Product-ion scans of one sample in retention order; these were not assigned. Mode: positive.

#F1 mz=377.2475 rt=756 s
93.081 40
107.964 38
126.973 45
165.089 42
173.139 49
183.024 59
228.892 61
241.016 47
247.098 40
249.106 98
251.112 50
275.127 52
277.188 64
307.193 43
317.156 44
317.188 39
319.125 43
321.145 43
331.199 66
335.195 44
335.221 45
357.172 50
361.197 47
361.234 40
363.921 50
375.158 44
375.233 100
375.664 48

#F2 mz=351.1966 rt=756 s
136.047 30
145.934 17
154.835 11
160.138 34
177.089 47
185.123 43
197.073 19
200.108 42
217.041 49
219.104 54
219.143 37
223.129 62
229.052 31
230.050 26
237.104 34
261.143 38
261.178 45
263.199 52
266.120 42
289.134 16
290.147 40
291.121 49
291.165 34
293.134 31
293.169 26
295.145 37
303.184 41
349.196 100

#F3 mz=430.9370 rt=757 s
90.974 23
110.076 13
124.048 12
127.094 14
151.113 13
154.976 13
158.964 100
174.014 14
174.111 16
185.052 12
201.100 14
226.951 51
233.076 14
319.118 14
319.730 13
345.280 18
358.173 15
361.242 15
369.184 13
373.243 21
373.316 16
374.207 17
375.322 12
387.259 15
393.204 16
411.256 12
413.137 13
429.239 12

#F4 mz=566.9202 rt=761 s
153.096 6
155.110 5
158.964 26
159.971 6
196.068 5
226.950 100
227.954 11
234.122 6
269.288 5
283.327 6
284.296 10
285.298 5
286.304 5
296.302 6
316.305 5
329.177 5
335.206 6
363.200 5
417.242 5
433.223 5
493.544 5
499.315 5
563.381 7
564.384 18
564.531 6
564.844 5
564.936 5
565.365 8

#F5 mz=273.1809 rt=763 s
107.085 56
114.092 15
176.145 88
186.093 19
198.133 67
212.145 67
217.020 100
239.116 67
239.726 12
254.143 85
259.139 60

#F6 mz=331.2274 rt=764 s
105.082 31
107.964 65
121.053 25
122.091 88
123.110 21
125.056 92
137.068 73
166.116 71
179.135 77
187.077 92
191.111 85
217.038 40
234.053 79
241.275 79
259.149 48
261.114 100
273.179 81
298.031 69
303.132 54
306.743 21
314.188 75
317.176 50
328.069 62
329.199 65

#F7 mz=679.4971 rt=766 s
109.101 50
112.083 48
147.091 46
183.137 47
217.203 47
226.951 99
235.114 42
299.873 47
341.026 70
341.096 43
345.207 43
351.093 54
361.189 42
373.188 48
385.194 46
411.102 51
420.910 50
427.329 45
430.937 46
447.909 45
456.169 44
525.360 46
529.430 51
573.359 51
607.394 57
615.558 44
677.433 80
677.452 100

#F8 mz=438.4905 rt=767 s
97.105 31
123.117 21
151.103 23
151.147 23
164.926 21
168.170 24
177.088 25
186.187 100
187.185 23
188.821 20
207.063 25
209.076 20
218.048 26
221.113 24
241.072 20
242.245 20
251.154 45
275.154 23
283.051 20
288.171 20
301.333 24
335.116 26
349.265 22
371.158 40
379.191 23
381.198 21
405.344 21
436.388 36

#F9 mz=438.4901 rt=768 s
115.074 22
125.019 18
135.042 24
137.055 18
172.120 17
175.109 22
177.085 17
181.080 18
186.187 100
187.187 19
188.185 18
223.127 18
239.092 17
242.250 26
245.029 20
249.143 20
251.085 20
294.312 17
311.180 17
313.195 18
323.211 22
371.169 43
374.224 24
376.233 19
403.251 17
409.055 17
435.349 18
436.268 22

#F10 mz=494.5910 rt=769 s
122.035 21
123.040 22
123.117 23
132.985 20
134.107 29
141.090 20
158.963 100
177.175 19
185.055 19
195.109 25
196.100 28
226.954 42
251.123 42
253.143 21
254.301 22
270.316 21
273.316 19
301.123 19
319.184 27
321.175 22
336.813 24
358.227 22
375.326 19
379.813 19
389.203 25
476.539 21
491.337 22
492.557 20

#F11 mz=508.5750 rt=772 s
111.119 22
123.035 18
136.115 23
149.136 19
151.118 27
164.076 20
177.170 22
189.098 22
226.948 31
233.752 24
254.280 37
256.254 28
279.154 19
284.299 27
286.323 24
295.177 19
303.077 19
333.210 19
380.259 20
439.304 19
476.491 21
488.352 23
490.514 21
493.264 23
505.227 19
505.345 100
506.342 36
506.540 19

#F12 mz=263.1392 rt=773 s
123.957 10
128.071 31
132.985 36
137.111 35
149.065 34
161.137 36
180.981 34
184.098 22
204.104 25
211.840 34
219.847 27
224.107 14
229.850 100
232.000 25
239.850 26
248.142 20
261.141 38

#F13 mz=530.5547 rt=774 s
111.077 44
139.085 65
158.966 100
165.095 56
169.049 45
205.086 40
217.059 41
219.132 44
226.952 91
252.121 45
285.357 43
287.962 46
296.296 43
305.171 42
307.131 64
359.218 46
366.906 46
375.214 44
392.287 41
394.186 45
433.304 47
443.322 45
459.403 45
463.225 63
513.348 42
527.452 55
528.419 63
528.589 44

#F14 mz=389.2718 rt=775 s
121.962 35
123.039 44
124.050 57
132.991 40
149.014 42
161.092 35
175.096 31
179.066 42
193.048 37
197.085 49
203.132 31
221.110 35
247.133 47
254.782 37
263.151 36
276.122 41
289.128 44
290.158 52
301.188 32
305.139 37
319.212 34
321.271 36
329.182 32
331.196 35
331.224 45
331.261 32
378.878 37
387.234 100

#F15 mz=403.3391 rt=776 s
111.074 87
123.046 81
134.996 83
158.964 76
165.087 89
190.087 89
200.968 72
207.103 74
221.151 70
228.171 93
238.151 76
293.132 83
301.053 100
301.181 72
313.198 80
315.200 87
317.253 81
322.170 76
326.116 94
331.205 74
332.236 100
335.174 94
343.232 72
345.248 91
347.237 78
359.169 76
360.234 76
401.303 81

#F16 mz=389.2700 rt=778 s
119.006 44
123.048 44
148.111 53
150.024 44
175.035 45
178.986 92
188.981 65
218.145 42
220.128 42
233.858 42
235.086 47
249.127 47
252.032 50
255.134 48
264.169 48
277.147 57
309.188 43
315.057 63
315.198 55
317.197 43
321.170 46
329.177 58
331.208 70
335.214 46
341.217 44
360.207 42
362.170 59
387.235 100

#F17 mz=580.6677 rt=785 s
123.043 32
158.965 55
226.950 71
233.228 40
237.104 36
242.939 40
243.943 65
254.287 89
255.321 38
258.275 33
263.974 33
268.303 35
282.316 94
283.285 36
283.320 71
284.305 100
291.168 39
291.208 39
295.182 63
297.073 37
492.545 98
508.580 45
510.547 66
516.470 40
554.874 50
566.411 36
577.502 53
578.871 33

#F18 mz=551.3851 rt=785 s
135.090 37
140.973 31
158.963 33
173.112 32
189.091 31
216.929 34
226.951 41
267.133 36
281.135 31
282.313 100
293.131 30
310.354 31
329.093 34
335.155 32
347.217 42
348.955 31
353.143 33
401.225 49
432.279 32
464.516 38
495.261 35
500.760 35
506.370 32
508.551 44
509.537 47
549.360 56
549.687 37
549.860 33

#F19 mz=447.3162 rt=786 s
106.946 41
107.964 38
123.082 42
133.023 34
150.133 46
180.986 36
191.062 42
218.130 47
219.113 42
223.082 40
235.132 36
241.105 47
253.145 40
265.130 34
271.140 36
281.088 38
291.180 42
321.170 36
333.270 41
338.153 38
390.250 36
391.224 38
401.293 35
445.256 51
445.289 82
445.297 68
445.326 100
445.373 55

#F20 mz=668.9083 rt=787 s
172.984 24
179.071 26
184.067 27
195.153 23
226.952 100
231.069 25
242.928 23
294.168 24
294.944 42
296.974 24
308.342 24
362.928 34
365.195 29
430.914 87
447.269 27
465.265 24
466.910 23
487.787 32
508.909 27
532.530 23
561.040 29
566.896 36
572.831 24
574.971 25
587.399 24
627.003 24
666.810 29
667.136 33

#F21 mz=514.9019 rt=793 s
90.971 40
122.931 55
128.950 45
135.090 62
147.124 56
174.938 76
177.086 40
191.160 58
220.937 41
226.949 100
235.137 45
240.907 40
242.926 43
249.107 45
321.205 44
325.334 49
381.048 44
400.217 52
407.794 44
416.814 41
440.127 40
451.258 43
455.301 47
462.340 44
471.151 43
512.317 56
512.411 48
513.313 83

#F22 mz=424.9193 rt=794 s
102.062 17
146.093 23
158.925 17
179.108 16
191.042 17
214.913 23
220.935 100
222.954 17
232.927 27
234.122 18
234.229 17
266.087 17
288.923 98
288.971 19
290.930 17
316.981 18
323.087 19
344.874 30
349.278 20
355.210 23
367.167 16
377.181 17
382.865 18
393.291 16
422.219 16
422.246 17
422.277 23
423.229 21

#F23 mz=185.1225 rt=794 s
97.926 29
97.965 47
98.961 35
100.955 32
101.953 87
106.955 19
114.956 36
116.967 41
117.983 66
118.971 92
123.081 50
126.963 100
130.071 28
132.922 36
150.958 36
155.986 32
169.084 33
171.055 37
171.091 49

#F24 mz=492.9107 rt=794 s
136.928 25
158.968 27
174.939 23
179.108 26
192.125 24
194.127 26
214.915 35
216.909 38
220.935 100
232.930 27
249.100 28
267.016 25
282.916 27
288.920 33
331.042 28
335.800 25
344.887 26
363.181 23
369.049 28
403.209 28
405.229 28
421.251 24
423.235 35
426.825 26
430.881 29
438.242 26
490.327 27
491.282 25

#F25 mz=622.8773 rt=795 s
133.092 25
137.096 19
158.965 24
165.161 26
235.143 26
311.125 26
327.200 34
347.205 22
352.918 22
365.140 19
383.180 19
412.878 22
418.887 100
424.915 28
451.791 23
459.157 20
484.837 23
486.876 23
506.804 20
542.746 22
557.056 19
561.721 24
585.503 20
598.725 22
607.430 22
620.336 22
620.430 20
621.313 20

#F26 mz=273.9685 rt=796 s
103.985 17
124.985 19
131.923 18
140.917 37
140.971 22
145.012 20
146.919 21
158.928 100
170.932 20
171.924 22
172.937 15
173.878 20
181.875 19
183.851 15
186.926 38
189.039 15
193.905 20
204.931 23
210.999 16
214.917 39
226.019 18
230.778 17
231.014 23
256.914 17
257.115 20
257.166 15
261.825 20
269.105 20

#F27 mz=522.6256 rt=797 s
145.103 69
150.944 69
194.025 76
214.931 71
228.116 63
250.946 97
265.136 68
267.114 68
295.100 64
326.287 78
335.176 68
341.411 100
346.898 75
360.871 90
383.266 69
383.984 63
402.757 81
404.810 63
415.252 81
424.851 86
450.789 63
468.790 88
474.288 71
499.011 68
513.288 63
519.276 68
520.722 63
521.081 64

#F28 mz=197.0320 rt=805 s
69.878 28
80.070 4
94.989 31
106.997 24
116.931 13
120.953 31
122.075 40
122.956 31
138.956 61
138.965 18
139.013 5
140.960 68
143.079 41
150.965 53
156.981 100
158.972 28
161.986 28
174.988 34
176.987 34
178.918 37

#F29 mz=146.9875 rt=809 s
97.977 44
106.071 33
121.968 28
133.085 100
133.970 38
134.954 33

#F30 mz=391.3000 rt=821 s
140.825 20
141.073 43
149.028 100
184.920 32
198.906 34
260.263 30
268.783 19
269.841 15
269.901 18
273.091 26
279.140 37
281.012 32
288.824 31
294.118 28
298.930 39
301.863 12
302.042 38
316.767 15
322.389 30
342.994 23
345.183 29
355.034 26
366.950 26
367.881 29
389.240 27
389.268 30

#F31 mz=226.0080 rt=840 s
75.102 23
98.863 29
98.966 22
99.049 25
109.071 31
113.942 22
114.962 38
116.975 25
119.984 23
120.959 100
124.008 25
125.946 37
126.962 27
130.953 31
138.970 38
143.953 26
148.956 37
151.045 28
155.006 27
156.980 98
158.997 26
159.977 30
161.919 29
161.992 26
166.962 36
174.988 25
184.986 27
202.952 27

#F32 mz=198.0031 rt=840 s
66.021 20
95.065 19
96.943 22
98.002 24
105.883 23
113.972 24
116.934 18
116.982 24
120.958 51
122.955 18
131.951 24
132.102 13
133.970 24
134.950 26
136.924 26
138.960 100
139.958 19
140.963 58
142.920 19
146.043 15
152.969 14
156.967 69
157.969 19
158.976 23
159.912 24
164.949 21
174.988 63
176.983 18

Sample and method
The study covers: Acropora, Porites
Acquired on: maXis
Study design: Coral holobionts on remote reef islands were sampled along transects across the interface with competing algae or other corals. Samples A to E run from coral, through the interaction zone, into the competitor. The study tests how self versus non-self interactions change the coral metabolome.
Run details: setting: Vostok island; material: coral or algae tissue disc; method: maXis qTOF positive mode; transect sample: A; extract: 70% methanol
Study: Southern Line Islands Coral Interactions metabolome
